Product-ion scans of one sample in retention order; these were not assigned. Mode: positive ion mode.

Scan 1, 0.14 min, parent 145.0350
138.992=4 122.019=81 121.966=6 120.981=23 102.970=36 97.008=8
84.960=100 56.965=4

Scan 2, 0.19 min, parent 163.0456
163.046=10 140.982=5 140.030=20 139.982=100 135.007=3 120.981=13
116.966=49 105.033=5 102.970=15 98.956=5 84.960=51 80.945=8

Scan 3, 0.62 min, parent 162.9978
143.997=3 140.982=5 140.030=24 139.982=100 134.013=4 120.981=7
116.966=49 115.970=4 105.034=4 102.970=11 98.956=4 84.960=38
80.945=12

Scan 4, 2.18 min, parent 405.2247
405.226=100 324.793=8 221.834=7 148.825=7 126.055=14 86.097=11
84.044=8 75.939=6 72.081=12 55.045=5

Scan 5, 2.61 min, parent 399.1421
399.143=100 301.152=9 223.146=6 215.140=10 181.134=11 171.797=6
166.085=4 148.075=5 129.055=5 116.070=7 114.024=6 110.071=5
86.096=12 85.101=6 81.112=5 70.066=12 57.070=6

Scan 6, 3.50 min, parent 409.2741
409.273=100 363.266=13 311.249=6 279.210=8 251.181=9 195.117=10
158.105=6 157.101=13 145.101=8 131.086=7 113.096=9 95.085=12
86.096=9 83.086=7 79.097=6 70.066=8 55.055=6

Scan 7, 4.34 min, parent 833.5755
461.942=4 389.268=19 372.264=8 371.259=100 355.263=4 354.250=6
353.247=81 335.237=4 325.251=4 181.821=4 81.069=4 75.924=3

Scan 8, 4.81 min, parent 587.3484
587.354=100 579.706=7 465.484=5 404.180=6 140.068=23

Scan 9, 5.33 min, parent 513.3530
513.359=100 467.266=12 449.256=24 432.250=3 431.247=46 423.322=3
414.244=2 413.239=26 395.224=4 354.305=2 345.239=3 329.243=3
294.291=2 288.786=2 243.307=3 157.898=2 153.999=2 149.133=3
147.117=3

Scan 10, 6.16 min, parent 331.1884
331.186=100 253.196=13 212.037=12 203.107=13 192.849=13 149.060=28
147.895=12 111.986=12 111.117=18 95.085=21 83.086=12 69.070=16
57.070=22 52.945=12

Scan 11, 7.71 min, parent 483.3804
483.387=100 383.291=12 331.260=16 321.276=10 238.039=1

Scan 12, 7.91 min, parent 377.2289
156.138=64 100.076=12 80.902=3 57.070=100

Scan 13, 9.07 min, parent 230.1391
230.140=100 196.813=4 190.100=4 189.114=5 188.978=5 184.889=52
165.962=36 148.087=17 144.989=6 121.973=32 120.965=4 118.949=4
102.113=4 90.977=3 68.981=4 52.967=3

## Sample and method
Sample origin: Rattus norvegicus
Acquired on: maXis
Material: feces
Method: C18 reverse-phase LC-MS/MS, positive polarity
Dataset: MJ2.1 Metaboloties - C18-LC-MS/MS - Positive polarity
